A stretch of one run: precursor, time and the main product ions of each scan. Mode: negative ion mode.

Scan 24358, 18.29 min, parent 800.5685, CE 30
**s [>25%]** 148.9524, 281.2487
**m [5-25%]** 295.2640, 325.3115, 339.3272
**w [<5%]** 140.0122, 253.2172, 320.9333, 359.0948, 536.3730, 626.2271, 632.9001, 715.4869

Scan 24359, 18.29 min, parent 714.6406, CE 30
**s [>25%]** 654.6271
**m [5-25%]** 253.2180, 254.2203, 368.3647, 410.3964, 411.4044, 412.4062, 423.4028, 424.4075, 652.6156, 653.6201
**w [<5%]** 120.0103, 241.2175, 243.2275, 255.2236, 338.3544, 367.3656, 369.3649, 393.3958, 409.3881, 422.4027, 606.6058, 618.6083, 636.6171, 655.6331

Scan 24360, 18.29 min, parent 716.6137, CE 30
**s [>25%]** 89.6698, 101.8778, 151.5905, 203.5763, 656.6372

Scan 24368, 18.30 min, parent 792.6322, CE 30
**s [>25%]** 141.0168
**w [<5%]** 366.2491, 650.6107

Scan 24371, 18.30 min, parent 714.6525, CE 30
**s [>25%]** 654.6264
**m [5-25%]** 254.2218, 368.3680, 410.3965, 411.4004, 412.4090, 423.4013, 424.4054, 618.6106, 652.6166, 653.6185
**w [<5%]** 128.1398, 145.0566, 241.2186, 253.2180, 323.1912, 367.3593, 369.3672, 394.3995, 422.4010, 622.6000, 636.6181, 654.5047, 655.6332

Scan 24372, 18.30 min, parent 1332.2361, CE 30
**s [>25%]** 650.6079
**m [5-25%]** 262.1011, 620.6015, 650.7405, 651.6108, 1159.6863
**w [<5%]** 254.2481, 340.0670, 520.6210, 703.4719

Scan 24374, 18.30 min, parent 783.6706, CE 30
**s [>25%]** 87.0454, 131.0354, 272.7320, 491.2176
**m [5-25%]** 157.8860

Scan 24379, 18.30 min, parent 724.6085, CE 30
**s [>25%]** 103.0398, 139.8176, 264.2563, 288.3021, 664.6224

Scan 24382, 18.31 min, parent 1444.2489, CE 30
**s [>25%]** 359.1295, 1096.6106

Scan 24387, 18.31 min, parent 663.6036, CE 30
**s [>25%]** 70.8915, 72.5430, 82.3397, 95.2107, 104.0625

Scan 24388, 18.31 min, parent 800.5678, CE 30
**s [>25%]** 148.9524, 295.2638
**m [5-25%]** 150.0563, 267.2322, 281.2472, 282.2515, 296.2686, 325.3136, 326.3148, 339.3295, 340.3296
**w [<5%]** 117.0503, 249.8996, 353.7498, 456.9205, 741.5325

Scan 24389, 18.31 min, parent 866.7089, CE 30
**s [>25%]** 215.0922
**m [5-25%]** 171.1020, 186.8042, 215.0564, 215.0658, 215.1154, 650.6079

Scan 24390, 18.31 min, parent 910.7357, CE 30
**s [>25%]** 259.1185
**m [5-25%]** 129.9221, 259.0851, 672.3085

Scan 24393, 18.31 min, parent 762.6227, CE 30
**s [>25%]** 106.9040, 111.0091, 130.1357, 133.8878, 141.0172, 464.2871, 616.6808

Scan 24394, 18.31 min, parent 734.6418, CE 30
**s [>25%]** 83.0249, 112.9853
**w [<5%]** 90.0770, 112.0900, 144.0308, 603.3771

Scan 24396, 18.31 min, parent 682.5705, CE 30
**s [>25%]** 379.3773, 397.3688, 440.4104, 452.4106, 621.6024, 622.6055
**m [5-25%]** 223.2074, 241.2176, 249.2236, 253.2165, 270.2420, 351.3628, 353.3613, 378.3731, 380.3820, 383.3553, 396.3852, 426.3962, 438.3938, 590.5824, 592.5958, 664.6272
**w [<5%]** 88.0405, 224.2120, 250.2252, 336.3353, 337.3438, 352.3607, 354.3530, 369.3367, 392.3902, 395.3728, 422.4049, 574.5823, 591.5890, 620.5989

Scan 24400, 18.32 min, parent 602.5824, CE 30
**s [>25%]** 236.2382, 602.5863
**m [5-25%]** 85.0840, 114.0836, 269.9982

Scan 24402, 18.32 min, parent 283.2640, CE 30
**s [>25%]** 283.2641
**w [<5%]** 201.0258

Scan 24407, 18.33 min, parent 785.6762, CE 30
**s [>25%]** 128.3417, 133.0510, 143.0553

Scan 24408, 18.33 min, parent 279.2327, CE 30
**s [>25%]** 279.2332
**m [5-25%]** 247.7712

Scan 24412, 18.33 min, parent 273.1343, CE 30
**s [>25%]** 59.0139, 125.0972, 137.0615, 213.0769, 273.1326

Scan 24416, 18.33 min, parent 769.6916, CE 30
**s [>25%]** 116.9290, 117.0196, 117.0559, 119.0354, 148.9521, 303.2352, 309.2842, 709.5225

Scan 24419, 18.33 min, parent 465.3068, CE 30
**s [>25%]** 59.0138, 405.2874
**m [5-25%]** 53.1532, 66.5119, 75.5986, 83.8528, 105.4383, 109.8363, 148.2752, 165.1096, 210.4446

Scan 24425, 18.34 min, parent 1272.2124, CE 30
**s [>25%]** 160.0397, 241.8351, 275.7827, 342.7718, 460.9195, 613.0980

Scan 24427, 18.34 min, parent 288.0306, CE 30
**s [>25%]** 59.0138
**m [5-25%]** 203.9729, 227.9732
**w [<5%]** 79.0863, 91.9835, 185.9631, 228.9804

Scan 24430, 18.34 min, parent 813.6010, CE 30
**s [>25%]** 100.9333, 101.9343, 102.9320, 158.9756, 159.9766, 160.9758, 168.0436
**m [5-25%]** 161.0450, 161.0825, 275.9439, 314.0556, 415.8538, 540.1493

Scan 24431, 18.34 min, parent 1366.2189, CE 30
**s [>25%]** 682.6322
**m [5-25%]** 280.8617, 734.0654, 768.4623, 907.0468

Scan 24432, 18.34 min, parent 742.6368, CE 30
**s [>25%]** 682.6353
**m [5-25%]** 397.3684, 440.4108, 452.4108, 683.6392
**w [<5%]** 121.0295, 241.2174, 253.2172, 270.2437, 351.3636, 383.3511, 396.3849, 422.4002, 438.3963, 646.6122, 650.6079, 664.6270

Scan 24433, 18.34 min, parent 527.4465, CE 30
**s [>25%]** 527.4486
**m [5-25%]** 60.0347, 61.9885, 95.8959, 224.8506, 255.7674

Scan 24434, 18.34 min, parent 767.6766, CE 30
**s [>25%]** 83.0251, 112.9856, 117.0203, 117.0556, 219.9373, 483.3179, 707.5273, 708.5276

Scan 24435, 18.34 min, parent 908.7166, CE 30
**s [>25%]** 257.1040, 257.1383, 257.1746, 651.6144, 652.6157
**m [5-25%]** 223.9882, 289.7588, 307.2664, 650.6111

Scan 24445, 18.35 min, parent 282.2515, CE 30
**s [>25%]** 282.2517
**m [5-25%]** 59.0141, 60.9980, 65.8866, 224.2323

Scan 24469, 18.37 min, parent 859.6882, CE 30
**s [>25%]** 93.6125, 208.0739, 315.6298, 739.5681

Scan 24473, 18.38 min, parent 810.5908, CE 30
**s [>25%]** 100.9335, 158.9753
**m [5-25%]** 127.0017, 159.0670
**w [<5%]** 101.0246, 101.9339, 118.0192, 159.9763, 281.2482, 370.0132, 487.7007, 541.3385, 583.8829, 788.7472

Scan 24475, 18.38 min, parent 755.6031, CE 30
**s [>25%]** 283.2642
**m [5-25%]** 163.0618
**w [<5%]** 131.1730, 166.7906, 235.0359, 284.2658, 382.7231, 578.7840

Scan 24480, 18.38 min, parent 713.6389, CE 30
**s [>25%]** 653.6232
**m [5-25%]** 253.2178, 254.2214, 368.3623, 410.3987, 411.4044, 422.4006, 423.4056, 621.6041, 652.6155, 654.6333

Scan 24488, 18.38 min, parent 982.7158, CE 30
**s [>25%]** 141.0168, 840.6975
**m [5-25%]** 115.1165, 327.1765, 660.6343, 678.6449, 862.6721

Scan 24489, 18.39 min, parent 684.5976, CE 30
**s [>25%]** 76.0720, 241.2191, 352.3706, 353.3714, 397.3741, 398.3721, 399.3763, 440.4063, 441.4119, 442.4174, 453.4156, 454.4192
**m [5-25%]** 88.0406, 239.1322, 242.2209, 253.2176, 259.9711, 270.2408, 303.2715, 351.3629, 423.4063, 441.3473, 446.7782, 452.4095, 648.6275, 666.6289

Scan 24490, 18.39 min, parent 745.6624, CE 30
**s [>25%]** 684.6418, 685.6458
**m [5-25%]** 247.0780, 274.9818, 275.2029, 303.2346, 683.6310

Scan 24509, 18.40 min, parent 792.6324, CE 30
**s [>25%]** 141.0165
**m [5-25%]** 96.2159, 120.3566, 122.2569, 124.8251, 134.1521, 141.2979

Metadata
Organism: Caenorhabditis elegans
MS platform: Thermo Orbitrap ID-X Tribrid
Sample: material: whole worms (day 1 adults); time: day 1 adult; method: negative mode lipidomics, C18; medium: NGM plates with OP50, 51 mM NaCl; genotype: wild type; sample source: C.Elegans tissue
Study: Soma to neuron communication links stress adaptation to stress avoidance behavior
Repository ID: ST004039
